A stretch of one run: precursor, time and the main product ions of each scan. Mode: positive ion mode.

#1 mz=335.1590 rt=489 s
```
116.048 <48>
140.948 <45>
173.134 <47>
188.158 <43>
204.209 <52>
212.885 <47>
213.176 <54>
220.960 <55>
221.120 <60>
224.113 <56>
229.119 <68>
239.055 <50>
255.212 <52>
285.987 <55>
294.149 <58>
295.892 <43>
301.153 <48>
303.312 <45>
317.208 <49>
330.936 <49>
333.201 <99>
335.160 <1000>
```

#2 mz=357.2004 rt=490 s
```
119.037 <107>
167.995 <124>
195.056 <115>
218.894 <113>
219.018 <98>
219.133 <124>
221.878 <115>
224.137 <115>
238.056 <111>
253.185 <98>
269.142 <102>
270.135 <115>
294.962 <98>
311.702 <130>
321.939 <126>
323.058 <134>
337.070 <119>
337.189 <102>
344.061 <113>
346.083 <102>
355.197 <136>
357.204 <1000>
```

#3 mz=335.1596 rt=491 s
```
139.983 <110>
141.128 <124>
145.094 <109>
171.110 <99>
189.123 <139>
193.885 <99>
216.923 <112>
224.152 <133>
229.159 <114>
233.164 <114>
244.221 <107>
247.119 <103>
257.195 <118>
265.018 <105>
269.854 <124>
274.197 <114>
299.209 <101>
306.911 <122>
309.990 <101>
317.140 <110>
333.294 <109>
335.161 <1000>
```

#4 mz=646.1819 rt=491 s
```
223.161 <70>
341.203 <124>
396.055 <73>
449.040 <74>
478.111 <80>
527.329 <70>
538.137 <91>
544.159 <132>
553.129 <103>
559.149 <92>
571.137 <114>
588.167 <74>
603.161 <222>
604.165 <89>
614.127 <111>
631.156 <303>
632.158 <289>
633.182 <92>
644.011 <1000>
644.092 <74>
644.191 <73>
646.188 <946>
```

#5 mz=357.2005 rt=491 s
```
161.136 <81>
167.058 <90>
181.076 <90>
186.073 <83>
187.076 <97>
229.065 <90>
257.226 <96>
260.967 <97>
288.909 <96>
314.943 <119>
323.098 <117>
323.234 <90>
327.099 <85>
328.064 <114>
330.185 <99>
337.068 <123>
338.048 <87>
339.899 <94>
347.154 <88>
355.181 <204>
355.233 <85>
357.204 <1000>
```

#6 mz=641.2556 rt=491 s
```
265.105 <365>
269.132 <489>
277.093 <431>
281.090 <626>
309.121 <1000>
310.139 <307>
313.117 <578>
323.094 <418>
323.162 <298>
324.294 <307>
327.131 <405>
329.150 <293>
335.167 <378>
341.215 <351>
347.217 <289>
401.135 <360>
415.664 <378>
552.152 <462>
564.014 <320>
616.178 <440>
631.160 <418>
641.256 <898>
```

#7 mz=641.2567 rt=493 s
```
182.040 <453>
229.150 <577>
237.100 <657>
281.088 <489>
285.130 <482>
293.123 <533>
309.128 <759>
321.195 <453>
325.212 <489>
329.222 <584>
339.204 <606>
341.111 <569>
366.152 <577>
401.135 <774>
462.198 <584>
581.242 <679>
609.239 <671>
613.259 <679>
616.179 <613>
617.189 <511>
638.657 <759>
641.258 <1000>
```

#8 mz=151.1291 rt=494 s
```
94.064 <24>
98.957 <24>
106.068 <21>
108.079 <21>
112.960 <27>
120.081 <95>
121.087 <61>
122.094 <26>
124.090 <21>
132.014 <25>
134.096 <366>
135.104 <1000>
136.107 <90>
151.130 <424>
```

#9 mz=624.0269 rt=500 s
```
212.913 <22>
269.939 <24>
291.937 <26>
331.954 <35>
337.107 <24>
338.104 <22>
349.957 <34>
351.960 <39>
393.972 <66>
413.977 <55>
415.968 <28>
455.990 <45>
475.991 <48>
477.988 <53>
540.005 <146>
558.020 <41>
622.030 <1000>
624.031 <40>
```

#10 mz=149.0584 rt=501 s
```
94.066 <25>
105.032 <256>
106.006 <27>
106.033 <50>
106.066 <28>
108.075 <24>
110.972 <33>
116.070 <31>
119.069 <26>
120.081 <90>
124.012 <43>
125.021 <23>
126.969 <27>
131.030 <30>
132.003 <26>
132.081 <34>
133.087 <27>
134.095 <472>
135.104 <1000>
136.105 <121>
147.093 <34>
149.059 <521>
```

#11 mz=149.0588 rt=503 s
```
88.967 <24>
105.033 <465>
105.133 <22>
106.038 <47>
106.065 <26>
107.083 <20>
108.102 <20>
115.059 <23>
117.071 <24>
118.066 <23>
120.080 <103>
122.098 <37>
124.010 <26>
128.020 <31>
132.103 <25>
134.095 <312>
135.104 <1000>
136.107 <115>
147.088 <21>
149.059 <717>
```

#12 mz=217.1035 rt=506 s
```
105.033 <1000>
106.036 <224>
123.061 <202>
134.953 <228>
135.009 <205>
158.923 <194>
159.158 <194>
160.986 <392>
162.988 <247>
165.009 <247>
177.100 <217>
179.001 <270>
186.042 <228>
191.085 <240>
194.076 <213>
195.040 <228>
197.015 <380>
203.104 <247>
205.020 <213>
207.048 <217>
215.115 <259>
217.103 <654>
```

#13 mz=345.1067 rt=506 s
```
95.086 <125>
117.065 <108>
172.120 <227>
172.995 <190>
173.113 <108>
177.933 <159>
178.023 <141>
195.118 <100>
228.092 <104>
259.914 <162>
262.187 <145>
267.089 <108>
268.049 <129>
270.918 <125>
285.187 <213>
290.983 <119>
302.222 <102>
304.947 <121>
322.983 <145>
343.132 <114>
343.228 <505>
345.109 <1000>
```

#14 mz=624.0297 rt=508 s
```
228.911 <23>
289.942 <23>
329.953 <22>
393.970 <35>
413.980 <26>
415.977 <34>
455.987 <33>
475.992 <32>
477.990 <41>
540.006 <129>
558.015 <43>
622.029 <1000>
```

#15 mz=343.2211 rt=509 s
```
105.065 <101>
129.989 <103>
133.059 <113>
155.085 <109>
163.082 <166>
172.994 <117>
215.013 <111>
222.009 <123>
236.088 <105>
242.055 <128>
274.095 <117>
277.118 <109>
285.194 <105>
310.130 <123>
319.940 <101>
321.130 <128>
322.218 <113>
326.318 <117>
331.212 <109>
334.894 <115>
341.210 <312>
343.225 <1000>
```

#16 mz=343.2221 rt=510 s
```
163.075 <60>
166.079 <54>
172.070 <72>
172.945 <54>
200.044 <59>
218.124 <69>
221.123 <57>
222.941 <54>
225.160 <59>
249.968 <54>
278.933 <69>
280.068 <60>
285.214 <60>
295.154 <68>
298.002 <54>
300.184 <62>
323.123 <73>
325.086 <64>
327.290 <57>
341.135 <108>
341.206 <249>
343.225 <1000>
```

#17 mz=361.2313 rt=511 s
```
158.101 <115>
203.059 <153>
221.105 <119>
225.068 <106>
227.976 <115>
235.151 <92>
248.168 <92>
254.930 <98>
265.131 <113>
272.121 <96>
312.265 <108>
312.969 <128>
321.026 <117>
321.180 <94>
323.753 <96>
332.049 <98>
338.045 <126>
347.084 <96>
358.097 <115>
359.148 <132>
359.219 <487>
361.236 <1000>
```

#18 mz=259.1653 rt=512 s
```
109.100 <86>
127.935 <95>
153.079 <109>
160.051 <70>
160.987 <107>
165.001 <102>
199.015 <47>
201.118 <84>
202.962 <122>
204.087 <118>
211.146 <72>
212.911 <102>
216.947 <73>
217.081 <75>
218.906 <70>
227.106 <113>
230.925 <59>
233.983 <86>
237.077 <109>
239.206 <75>
257.184 <81>
259.167 <1000>
```

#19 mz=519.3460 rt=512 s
```
229.011 <115>
248.043 <147>
285.200 <171>
299.154 <125>
309.916 <108>
312.043 <111>
321.065 <147>
331.204 <139>
346.061 <115>
353.001 <142>
357.036 <139>
386.990 <130>
387.809 <108>
388.766 <127>
411.406 <142>
425.135 <233>
427.889 <111>
428.263 <132>
432.367 <161>
450.091 <125>
457.017 <166>
519.352 <1000>
```

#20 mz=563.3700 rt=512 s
```
134.999 <104>
149.062 <107>
150.128 <133>
173.022 <90>
266.904 <98>
267.151 <127>
304.194 <96>
349.152 <125>
352.029 <90>
366.133 <105>
375.156 <98>
396.023 <98>
396.114 <102>
458.810 <92>
468.176 <109>
479.182 <96>
498.116 <96>
499.419 <107>
509.930 <90>
534.561 <105>
551.109 <90>
563.376 <1000>
```

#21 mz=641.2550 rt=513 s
```
160.036 <188>
295.106 <194>
297.084 <255>
325.119 <235>
329.107 <237>
330.166 <212>
339.140 <184>
385.156 <182>
400.153 <194>
401.175 <227>
412.178 <290>
416.168 <214>
430.180 <184>
450.200 <224>
451.190 <180>
458.169 <206>
476.180 <1000>
477.183 <476>
494.192 <269>
581.242 <339>
609.237 <231>
641.260 <782>
```

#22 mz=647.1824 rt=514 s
```
395.224 <205>
402.185 <284>
448.223 <265>
503.412 <208>
513.031 <208>
520.212 <334>
545.149 <309>
557.166 <208>
559.156 <202>
573.161 <214>
581.235 <454>
592.145 <211>
603.171 <369>
604.179 <429>
613.270 <328>
615.163 <334>
631.156 <297>
632.161 <328>
633.170 <208>
633.678 <202>
644.014 <1000>
645.011 <823>
```

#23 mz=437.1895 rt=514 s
```
149.130 <133>
162.998 <144>
175.112 <142>
178.946 <146>
227.115 <118>
236.061 <129>
237.869 <116>
256.942 <164>
269.191 <127>
283.204 <135>
302.862 <124>
303.122 <120>
313.977 <144>
320.054 <142>
354.071 <151>
355.129 <116>
379.467 <124>
382.960 <116>
420.658 <146>
421.221 <122>
423.839 <120>
437.193 <1000>
```

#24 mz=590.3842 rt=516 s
```
106.075 <127>
109.029 <120>
127.038 <120>
170.081 <410>
175.032 <175>
234.097 <1000>
235.092 <204>
304.190 <125>
357.197 <141>
392.100 <156>
418.081 <156>
427.423 <122>
442.168 <150>
459.974 <109>
460.551 <163>
484.118 <111>
523.656 <141>
527.014 <179>
541.995 <143>
554.310 <154>
573.375 <134>
590.382 <397>
```

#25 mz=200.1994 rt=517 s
```
96.962 <65>
101.948 <77>
110.106 <67>
120.955 <77>
133.100 <68>
138.071 <79>
152.956 <66>
154.021 <72>
156.080 <154>
158.965 <65>
165.084 <64>
169.075 <82>
172.125 <76>
173.176 <64>
174.972 <66>
176.986 <68>
177.091 <164>
180.948 <65>
186.087 <67>
189.981 <74>
198.105 <73>
200.199 <1000>
```

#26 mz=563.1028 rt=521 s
```
169.073 <89>
206.105 <82>
211.141 <90>
234.097 <281>
235.097 <94>
239.116 <102>
298.989 <82>
307.218 <85>
365.285 <85>
375.889 <102>
408.243 <94>
414.156 <92>
417.219 <115>
445.858 <87>
446.993 <82>
477.059 <95>
483.921 <141>
486.907 <90>
494.990 <85>
506.516 <130>
508.277 <95>
563.104 <1000>
```

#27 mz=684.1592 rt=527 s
```
150.048 <140>
343.224 <158>
348.153 <127>
360.182 <121>
365.133 <151>
366.296 <116>
457.864 <127>
499.146 <114>
529.983 <130>
573.030 <121>
612.188 <118>
616.170 <143>
638.151 <189>
639.156 <140>
640.158 <182>
654.177 <188>
655.158 <233>
656.168 <1000>
657.171 <454>
661.685 <120>
670.793 <154>
684.164 <120>
```

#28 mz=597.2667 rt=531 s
```
273.120 <79>
311.142 <49>
388.150 <53>
402.170 <49>
415.187 <76>
463.202 <59>
491.196 <62>
494.189 <89>
508.212 <50>
509.212 <105>
510.209 <82>
523.236 <118>
537.252 <75>
549.202 <57>
564.235 <54>
567.223 <186>
568.226 <58>
575.443 <49>
580.254 <54>
582.247 <127>
583.245 <73>
597.270 <1000>
```

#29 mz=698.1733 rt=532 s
```
215.992 <185>
541.911 <219>
554.253 <162>
571.184 <221>
593.161 <221>
594.232 <180>
607.175 <401>
608.181 <206>
616.188 <229>
617.180 <201>
618.170 <213>
630.196 <309>
631.175 <157>
645.116 <275>
647.165 <177>
660.115 <165>
668.185 <252>
670.183 <1000>
671.187 <216>
672.134 <270>
690.142 <231>
698.180 <272>
```

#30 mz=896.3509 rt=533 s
```
347.897 <27>
466.137 <23>
524.923 <27>
557.171 <45>
571.174 <51>
572.151 <23>
616.186 <30>
628.193 <145>
629.190 <94>
630.102 <26>
630.191 <1000>
631.197 <475>
632.089 <27>
632.198 <201>
672.213 <25>
688.883 <29>
733.260 <23>
780.062 <24>
794.788 <31>
863.274 <25>
892.468 <29>
896.358 <154>
```

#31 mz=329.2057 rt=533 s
```
160.992 <86>
202.124 <83>
233.089 <131>
234.050 <79>
242.049 <90>
244.922 <75>
249.058 <94>
250.066 <96>
251.086 <122>
259.965 <115>
262.929 <71>
269.087 <80>
271.196 <78>
272.130 <105>
289.153 <1000>
290.154 <225>
292.265 <78>
296.249 <75>
307.170 <83>
327.183 <86>
327.232 <72>
329.207 <361>
```

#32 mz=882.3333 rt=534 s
```
289.101 <119>
344.231 <97>
416.910 <124>
435.074 <106>
542.820 <108>
549.905 <100>
557.167 <142>
598.962 <102>
614.164 <290>
615.196 <126>
616.175 <1000>
616.690 <115>
617.174 <808>
618.174 <310>
619.179 <102>
631.204 <113>
660.130 <117>
741.886 <108>
801.079 <106>
819.981 <108>
836.948 <102>
882.335 <197>
```

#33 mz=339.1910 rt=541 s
```
107.972 <123>
121.060 <107>
148.899 <117>
163.150 <101>
165.979 <103>
181.125 <113>
197.105 <115>
211.106 <101>
223.854 <99>
240.969 <99>
251.071 <117>
274.932 <111>
293.941 <121>
302.229 <101>
303.219 <105>
320.228 <125>
326.951 <125>
332.226 <103>
337.103 <197>
337.174 <109>
337.222 <111>
339.191 <1000>
```

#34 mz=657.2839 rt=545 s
```
172.114 <57>
325.208 <42>
338.101 <50>
343.226 <46>
352.315 <98>
353.321 <60>
359.224 <42>
386.188 <49>
403.178 <41>
430.166 <46>
494.211 <43>
555.163 <41>
557.164 <277>
558.165 <83>
595.237 <67>
614.176 <59>
615.181 <64>
616.174 <1000>
617.178 <431>
618.179 <174>
625.285 <94>
626.261 <52>
```

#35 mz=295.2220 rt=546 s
```
118.059 <85>
128.839 <152>
132.092 <101>
172.112 <106>
186.924 <83>
187.025 <101>
188.948 <87>
197.094 <106>
214.908 <99>
216.103 <94>
219.207 <115>
235.114 <129>
255.227 <156>
257.253 <138>
259.000 <101>
264.982 <122>
265.125 <87>
267.141 <99>
277.141 <101>
277.168 <85>
277.214 <131>
295.223 <1000>
```

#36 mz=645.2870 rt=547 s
```
307.100 <346>
343.227 <389>
372.173 <339>
401.167 <327>
414.184 <350>
418.219 <339>
430.206 <646>
431.215 <323>
444.191 <829>
446.216 <634>
446.270 <323>
447.219 <366>
448.222 <545>
462.201 <518>
507.200 <319>
522.233 <451>
595.253 <763>
596.257 <557>
597.259 <331>
613.266 <1000>
614.267 <634>
642.168 <319>
```

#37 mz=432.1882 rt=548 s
```
291.129 <118>
327.155 <162>
330.161 <153>
344.171 <184>
356.175 <182>
357.145 <122>
361.175 <120>
363.882 <125>
370.149 <153>
371.160 <317>
372.172 <120>
386.179 <177>
387.143 <134>
387.183 <171>
388.036 <123>
389.168 <116>
392.834 <116>
403.182 <197>
404.195 <134>
406.154 <127>
415.186 <177>
432.189 <1000>
```

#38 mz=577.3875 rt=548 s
```
179.058 <113>
200.951 <99>
215.045 <130>
220.943 <88>
232.889 <86>
260.958 <126>
277.118 <101>
286.314 <117>
305.146 <91>
317.187 <107>
335.193 <88>
346.850 <89>
357.209 <138>
372.244 <119>
374.020 <91>
377.202 <125>
381.898 <134>
438.272 <138>
448.758 <88>
512.522 <165>
538.017 <121>
577.392 <1000>
```

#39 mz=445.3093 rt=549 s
```
159.184 <61>
187.147 <65>
201.126 <71>
267.209 <52>
288.892 <64>
297.123 <52>
303.164 <57>
316.155 <78>
328.161 <52>
352.149 <68>
355.154 <64>
360.919 <70>
373.412 <58>
386.175 <64>
389.185 <65>
403.037 <62>
405.173 <68>
408.304 <62>
426.227 <53>
426.811 <60>
443.244 <59>
445.314 <1000>
```

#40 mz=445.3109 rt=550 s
```
107.966 <140>
276.049 <117>
277.118 <109>
296.335 <125>
320.111 <111>
322.998 <125>
344.372 <123>
345.177 <119>
357.303 <113>
360.836 <111>
374.883 <113>
381.820 <140>
384.032 <105>
386.196 <128>
389.410 <123>
395.222 <121>
405.181 <109>
413.318 <123>
417.179 <109>
420.205 <121>
430.201 <125>
445.311 <1000>
```

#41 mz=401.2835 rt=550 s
```
143.991 <89>
151.003 <101>
162.133 <99>
186.962 <93>
206.925 <87>
208.831 <117>
240.093 <135>
270.905 <96>
286.112 <98>
297.298 <91>
334.909 <101>
341.208 <245>
342.211 <91>
357.939 <127>
361.222 <101>
361.869 <103>
368.004 <93>
377.995 <106>
379.002 <120>
385.336 <122>
388.009 <89>
401.287 <1000>
```

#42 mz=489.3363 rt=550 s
```
151.110 <106>
169.031 <124>
173.077 <136>
195.001 <98>
258.095 <110>
294.996 <110>
301.216 <116>
306.015 <96>
317.917 <126>
345.052 <100>
381.979 <100>
384.461 <96>
410.858 <96>
435.236 <112>
444.670 <130>
446.203 <124>
448.484 <151>
453.959 <124>
454.549 <102>
466.142 <118>
473.362 <116>
489.339 <1000>
```

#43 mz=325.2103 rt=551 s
```
108.086 <753>
119.084 <942>
146.937 <681>
189.085 <870>
191.185 <681>
198.045 <681>
221.123 <913>
228.981 <681>
237.166 <855>
252.103 <1000>
266.273 <855>
280.078 <928>
280.155 <1000>
282.274 <812>
285.288 <957>
286.287 <696>
286.313 <812>
287.190 <783>
287.241 <797>
292.942 <725>
302.039 <913>
307.253 <797>
```

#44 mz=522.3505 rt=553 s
```
125.003 <82>
177.975 <93>
184.072 <1000>
185.074 <134>
220.869 <87>
221.171 <66>
254.095 <78>
265.174 <92>
273.937 <104>
313.117 <69>
351.275 <69>
387.327 <67>
391.171 <72>
461.188 <76>
463.134 <76>
471.783 <69>
482.818 <67>
498.503 <66>
519.334 <107>
520.269 <74>
520.392 <69>
522.349 <282>
```

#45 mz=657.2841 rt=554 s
```
326.214 <67>
338.260 <130>
341.206 <97>
342.213 <78>
343.226 <90>
345.262 <62>
388.165 <124>
481.154 <56>
556.174 <78>
557.161 <491>
558.161 <116>
574.341 <61>
595.227 <63>
597.222 <60>
614.176 <92>
616.177 <1000>
617.179 <571>
618.181 <209>
625.263 <304>
626.263 <65>
627.265 <76>
634.195 <76>
```

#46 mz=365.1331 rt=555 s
```
115.090 <82>
121.087 <84>
158.965 <70>
161.133 <76>
196.120 <73>
230.106 <81>
272.880 <70>
275.930 <94>
291.079 <77>
302.090 <82>
328.053 <67>
329.201 <95>
330.929 <106>
339.976 <82>
340.211 <72>
341.115 <68>
342.027 <73>
343.036 <90>
348.253 <68>
351.070 <80>
351.298 <124>
365.136 <1000>
```

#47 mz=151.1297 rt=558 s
```
93.072 <23>
104.049 <21>
106.063 <40>
107.081 <34>
120.080 <108>
122.098 <38>
134.096 <476>
134.953 <23>
135.052 <25>
135.104 <1000>
136.108 <211>
138.064 <23>
148.112 <21>
148.160 <36>
151.130 <202>
```

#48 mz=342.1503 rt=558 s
```
99.078 <30>
105.033 <353>
106.034 <28>
111.077 <35>
117.037 <29>
123.119 <36>
163.075 <1000>
163.103 <34>
164.078 <47>
169.032 <30>
174.975 <30>
185.135 <30>
198.092 <34>
211.155 <32>
270.002 <32>
277.161 <30>
297.185 <30>
305.108 <28>
323.152 <34>
332.165 <33>
332.662 <30>
342.153 <175>
```

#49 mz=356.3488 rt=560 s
```
101.949 <50>
106.087 <59>
133.061 <53>
167.133 <55>
183.021 <54>
192.077 <53>
232.931 <75>
242.948 <75>
281.088 <61>
282.107 <55>
285.113 <60>
291.102 <56>
295.233 <50>
312.321 <62>
315.233 <60>
323.735 <56>
327.189 <67>
336.302 <52>
336.718 <51>
338.341 <89>
339.353 <80>
356.351 <1000>
```

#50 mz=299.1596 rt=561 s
```
98.981 <59>
99.058 <75>
107.084 <66>
115.111 <73>
115.965 <68>
119.082 <70>
139.111 <68>
154.976 <61>
163.036 <65>
163.122 <85>
166.087 <67>
195.081 <72>
197.077 <60>
197.133 <86>
209.124 <71>
214.911 <85>
216.027 <60>
233.935 <66>
263.927 <86>
268.108 <65>
289.214 <65>
299.161 <1000>
```

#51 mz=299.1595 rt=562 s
```
97.989 <49>
109.103 <57>
119.084 <56>
135.082 <48>
142.082 <68>
143.109 <50>
144.050 <49>
163.102 <50>
169.063 <48>
181.103 <48>
203.953 <49>
226.974 <70>
239.181 <49>
240.226 <54>
258.277 <62>
259.273 <65>
261.127 <125>
268.121 <63>
269.129 <50>
280.118 <60>
297.240 <49>
299.162 <1000>
```

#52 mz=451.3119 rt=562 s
```
107.966 <152>
157.084 <138>
173.078 <181>
199.982 <155>
256.177 <138>
273.098 <145>
298.274 <1000>
299.279 <269>
312.188 <141>
332.992 <164>
336.057 <155>
338.045 <181>
363.289 <226>
364.251 <164>
369.236 <138>
383.911 <141>
388.397 <164>
397.062 <152>
400.094 <143>
409.270 <155>
412.032 <148>
451.313 <376>
```

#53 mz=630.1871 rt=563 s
```
289.177 <59>
293.201 <66>
299.202 <59>
304.045 <61>
324.197 <67>
328.198 <69>
340.924 <66>
348.956 <63>
366.145 <69>
471.828 <61>
498.148 <161>
499.177 <70>
543.135 <76>
557.162 <440>
558.167 <262>
569.185 <114>
571.178 <423>
572.179 <317>
573.197 <88>
604.171 <65>
628.197 <170>
630.191 <1000>
```

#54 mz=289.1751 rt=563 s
```
104.986 <163>
158.103 <137>
177.898 <168>
179.007 <151>
179.140 <115>
185.103 <170>
190.069 <125>
193.993 <130>
195.051 <189>
207.888 <120>
210.084 <115>
224.901 <122>
233.083 <177>
237.133 <166>
237.909 <137>
249.025 <125>
269.229 <141>
271.223 <151>
272.118 <125>
273.176 <115>
287.315 <235>
289.178 <1000>
```

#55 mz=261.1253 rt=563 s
```
116.049 <114>
118.053 <97>
123.077 <114>
155.112 <110>
164.948 <99>
172.120 <464>
174.988 <126>
182.945 <103>
183.080 <124>
192.947 <97>
197.984 <110>
205.066 <114>
205.965 <132>
207.097 <107>
209.110 <124>
212.009 <128>
217.950 <107>
222.181 <116>
238.191 <130>
259.238 <120>
259.284 <320>
261.129 <1000>
```

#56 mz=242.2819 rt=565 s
```
113.972 <120>
114.955 <200>
122.973 <101>
130.933 <107>
160.997 <122>
167.089 <122>
168.099 <118>
171.090 <124>
172.932 <101>
176.095 <158>
178.991 <130>
179.090 <137>
187.147 <149>
189.102 <137>
203.147 <137>
206.107 <105>
218.118 <105>
220.940 <130>
223.188 <105>
229.195 <116>
240.200 <284>
242.284 <1000>
```

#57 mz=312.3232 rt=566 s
```
153.027 <111>
175.154 <122>
177.164 <120>
194.176 <160>
218.147 <134>
231.975 <129>
240.142 <114>
247.126 <114>
254.253 <125>
257.999 <127>
258.152 <114>
264.937 <116>
267.131 <140>
271.934 <114>
272.200 <131>
277.960 <111>
291.225 <114>
294.312 <114>
300.733 <260>
310.085 <138>
310.302 <160>
312.326 <1000>
```

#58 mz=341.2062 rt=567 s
```
101.949 <46>
126.944 <49>
134.997 <52>
168.941 <50>
175.030 <59>
181.122 <50>
193.910 <59>
198.070 <60>
226.228 <40>
228.981 <55>
265.255 <51>
297.144 <59>
299.155 <62>
309.213 <46>
310.197 <64>
310.222 <63>
313.099 <41>
322.072 <58>
325.223 <46>
331.210 <50>
339.331 <51>
341.208 <1000>
```

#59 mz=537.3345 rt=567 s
```
135.001 <139>
179.855 <143>
184.072 <119>
214.917 <106>
228.232 <119>
264.196 <133>
264.956 <146>
268.999 <119>
270.031 <135>
294.254 <131>
325.218 <125>
331.186 <116>
358.417 <146>
386.301 <137>
459.224 <143>
475.955 <121>
487.175 <129>
489.863 <148>
495.172 <146>
501.717 <133>
525.101 <141>
537.338 <1000>
```

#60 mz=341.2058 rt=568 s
```
95.084 <111>
96.074 <108>
129.067 <79>
153.069 <78>
157.047 <87>
158.930 <108>
159.118 <97>
160.992 <97>
184.207 <81>
204.141 <76>
229.053 <76>
237.215 <74>
237.952 <78>
249.110 <87>
296.290 <79>
303.174 <99>
323.193 <120>
323.239 <78>
326.329 <81>
328.948 <90>
339.192 <102>
341.210 <1000>
```

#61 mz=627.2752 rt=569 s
```
221.129 <354>
325.211 <697>
327.224 <374>
328.118 <313>
362.229 <359>
384.438 <344>
459.126 <293>
469.215 <303>
504.203 <328>
536.231 <364>
543.168 <308>
553.252 <338>
557.168 <955>
567.309 <313>
569.197 <308>
571.172 <1000>
572.188 <480>
595.246 <364>
616.184 <404>
624.038 <692>
624.683 <374>
625.259 <621>
```

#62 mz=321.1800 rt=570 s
```
119.087 <312>
149.140 <241>
159.076 <135>
173.126 <122>
175.111 <133>
192.905 <122>
207.063 <124>
221.162 <168>
233.183 <139>
245.180 <126>
247.207 <135>
261.090 <195>
261.128 <142>
269.093 <130>
273.219 <137>
276.251 <128>
280.234 <144>
285.223 <221>
288.129 <122>
301.218 <175>
319.223 <126>
321.183 <1000>
```

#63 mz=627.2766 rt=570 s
```
108.042 <177>
150.983 <171>
246.110 <180>
309.188 <174>
310.015 <165>
323.202 <180>
329.236 <168>
467.199 <188>
471.191 <200>
485.152 <171>
498.144 <374>
506.229 <171>
525.183 <188>
526.991 <188>
553.804 <212>
555.166 <168>
557.161 <1000>
571.178 <458>
572.184 <238>
595.257 <330>
596.243 <258>
625.380 <183>
```

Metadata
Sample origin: Fusobacterium nucleatum
Acquired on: maXis
Run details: material: biofilm extract
Dataset: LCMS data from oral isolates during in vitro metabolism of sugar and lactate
